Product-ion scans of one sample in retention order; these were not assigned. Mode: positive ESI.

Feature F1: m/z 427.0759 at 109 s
strong (>30%): 261.028 279.038 321.049
medium (5-30%): 158.997 170.996 189.007 201.007 219.018 237.029 243.017 265.023 273.026 291.038 351.060 427.076
weak (<5%): 177.006 182.996 223.012 247.013 337.285 381.069 399.080

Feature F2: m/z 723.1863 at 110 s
strong (>30%): 261.028 321.049 381.070 399.079 441.091
medium (5-30%): 279.037 291.039 351.059
weak (<5%): 67.059 83.952 139.856 153.818 312.299 406.911

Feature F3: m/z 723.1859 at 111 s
strong (>30%): 261.028 321.049 381.070 399.081 441.091
medium (5-30%): 104.136 185.197 240.024 279.038 291.039 351.059 389.908 466.897 627.942
weak (<5%): 71.068

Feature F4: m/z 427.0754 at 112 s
strong (>30%): 261.028 279.038 321.049
medium (5-30%): 158.996 170.996 189.007 201.006 219.018 237.029 243.017 265.023 273.026 291.038 351.059 427.072
weak (<5%): 177.007 182.997 231.017 247.012 297.046 333.048 399.082

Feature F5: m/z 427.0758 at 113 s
strong (>30%): 261.028 279.038 321.049
medium (5-30%): 170.996 189.007 201.007 219.017 243.017 265.022 273.028 291.038 351.059 427.076
weak (<5%): 158.997 162.992 177.007 182.995 237.029 247.013 321.085 337.272 381.070

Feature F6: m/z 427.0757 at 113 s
strong (>30%): 261.028 279.038 321.049
medium (5-30%): 170.997 189.007 201.007 219.018 237.027 243.017 265.023 273.028 291.038 337.183 427.078
weak (<5%): 78.980 92.016 182.995 231.018 333.049 337.219 351.058 399.083

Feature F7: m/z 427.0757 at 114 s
strong (>30%): 261.028 279.038 321.049
medium (5-30%): 158.997 170.997 189.007 201.007 219.018 243.018 265.022 273.029 291.038 337.290 351.061 427.076
weak (<5%): 177.007 182.998 198.254 205.002 237.029 247.012 399.080

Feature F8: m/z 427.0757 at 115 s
strong (>30%): 261.028 279.038 321.049
medium (5-30%): 82.881 158.996 170.997 189.007 201.007 219.017 237.028 243.017 261.002 265.023 273.025 291.038 337.260 337.296 427.075
weak (<5%): 170.208 390.133

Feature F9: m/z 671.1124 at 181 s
strong (>30%): 337.022 355.033 373.044 491.046
medium (5-30%): 174.971 229.003 250.097 253.001 271.012 337.354 397.044 473.039 509.059
weak (<5%): 60.939 82.871 84.990 99.978 160.814 210.991

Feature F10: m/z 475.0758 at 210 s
strong (>30%): 267.017 309.028 327.038
medium (5-30%): 177.007 226.824 248.843 249.006 256.996 265.038 283.048 285.028 289.059 317.015 337.314 345.047 381.140 429.069 447.082

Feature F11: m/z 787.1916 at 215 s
strong (>30%): 311.043 317.066 431.088
medium (5-30%): 85.029 237.028 293.033 299.042 329.053 353.053 371.063 413.075 479.120 517.874 542.583 787.196

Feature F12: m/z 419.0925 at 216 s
strong (>30%): 287.055 419.092
medium (5-30%): 62.982 104.993 135.002 143.008 150.091 165.014 186.997 242.999 263.848 277.065 305.013 337.306 337.344 359.195 399.089 417.200
weak (<5%): 53.052 82.889 129.095 144.142

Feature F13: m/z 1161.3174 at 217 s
strong (>30%): 311.043 787.196
medium (5-30%): 329.053 353.053 371.065 413.075 431.085 537.093
weak (<5%): 82.883 154.893 237.027 268.703 269.032 293.033 299.043 311.076 324.864 455.089 607.134 651.428 746.026

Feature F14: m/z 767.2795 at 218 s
strong (>30%): 107.049 151.039 195.066 213.076 214.079
medium (5-30%): 149.060 152.043 177.054 178.057 196.069
weak (<5%): 227.170 246.277 378.331 494.684

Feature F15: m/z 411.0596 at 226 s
strong (>30%): 203.052 219.018 237.028 365.054 383.063 411.059
medium (5-30%): 59.930 68.932 76.082 229.053 281.031 317.034 337.271 337.307

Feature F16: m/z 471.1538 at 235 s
strong (>30%): 323.116 365.127 425.147
medium (5-30%): 135.067 158.996 220.097 221.100 281.106 305.107 308.198 309.200 337.276 337.310 341.126 425.202 427.401 443.161 454.203 471.155
weak (<5%): 75.989 88.864

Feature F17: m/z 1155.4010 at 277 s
strong (>30%): 514.207 531.233
medium (5-30%): 144.081 282.113 322.143 334.143 340.154 352.154 369.180
weak (<5%): 165.055 170.096 251.094 283.121 299.139 302.116 308.128 320.129 337.156 351.171 531.317 579.128 745.781

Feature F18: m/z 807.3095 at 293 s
strong (>30%): 285.122 303.133
medium (5-30%): 166.086 175.027 190.137 213.834 299.139 317.065 337.327 337.363 548.541 664.273 712.428

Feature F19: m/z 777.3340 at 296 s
strong (>30%): 478.195 655.273
medium (5-30%): 340.142 430.175 493.221 583.252 622.240 654.264 745.304
weak (<5%): 82.973 171.208 183.066 307.671 313.116 325.119 327.132 418.178 460.187 727.371

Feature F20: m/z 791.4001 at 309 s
strong (>30%): 759.364 791.395
medium (5-30%): 156.080 210.127 251.153 263.154 335.174 469.235
weak (<5%): 222.129 299.139 335.671 350.175 408.991 699.344 731.368

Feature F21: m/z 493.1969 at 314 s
strong (>30%): 228.102
medium (5-30%): 168.081 196.076 266.101 337.390 493.195
weak (<5%): 86.038 113.120 303.152 307.920 317.139

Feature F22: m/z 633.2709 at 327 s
strong (>30%): 589.282 633.269
medium (5-30%): 227.976 490.760
weak (<5%): 89.982 129.883 246.286 258.893 542.570

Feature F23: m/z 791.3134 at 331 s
strong (>30%): 299.139 432.191
medium (5-30%): 166.086 287.138 325.120 420.192 458.171 585.270 593.234 611.245 745.836
weak (<5%): 138.091 190.051 269.129 273.123 281.129 337.410 444.258 461.190 625.306

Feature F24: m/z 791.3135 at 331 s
strong (>30%): 299.138 432.191 585.270
medium (5-30%): 166.086 287.138 325.117 420.191 458.169 611.250
weak (<5%): 146.061 190.050 269.128 271.144 273.125 281.130 285.124 337.405 343.131 390.182 446.173 461.192 567.260

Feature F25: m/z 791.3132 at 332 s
strong (>30%): 299.138 432.191 585.270
medium (5-30%): 166.086 287.139 420.190 458.170 611.249
weak (<5%): 138.091 146.060 190.050 269.128 271.144 273.123 281.127 285.124 325.116 446.168 461.192 567.262 745.851 773.300

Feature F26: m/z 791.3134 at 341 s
strong (>30%): 299.139 432.191
medium (5-30%): 166.086 285.123 287.139 325.118 420.192 458.169 585.271 611.253
weak (<5%): 61.971 146.060 190.050 271.143 297.125

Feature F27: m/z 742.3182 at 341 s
strong (>30%): 166.086 299.137 327.133 480.212 698.327
medium (5-30%): 138.091 146.060 273.123 315.132 337.400 409.176 462.201 488.183 494.263 506.192 536.273 587.175 624.260 667.446 724.300

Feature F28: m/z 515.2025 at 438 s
strong (>30%): 312.108 515.203
medium (5-30%): 182.097 196.112 240.102 254.118 282.148 314.175 337.415 341.186 437.167 455.180 465.165 483.175
weak (<5%): 202.036 211.224 217.223 242.116

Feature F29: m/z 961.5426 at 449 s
strong (>30%): 961.542
medium (5-30%): 147.044 463.245 465.262 519.271 521.288
weak (<5%): 193.869 257.835 775.980

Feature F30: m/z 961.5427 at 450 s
strong (>30%): 961.542
medium (5-30%): 147.044 463.246 465.260 519.271 521.286
weak (<5%): 233.755 491.377 655.821 943.066

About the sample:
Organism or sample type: Catharanthus
MS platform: Orbitrap Fusion
Material: flower
Setting: botanical garden, adult live plants
Project: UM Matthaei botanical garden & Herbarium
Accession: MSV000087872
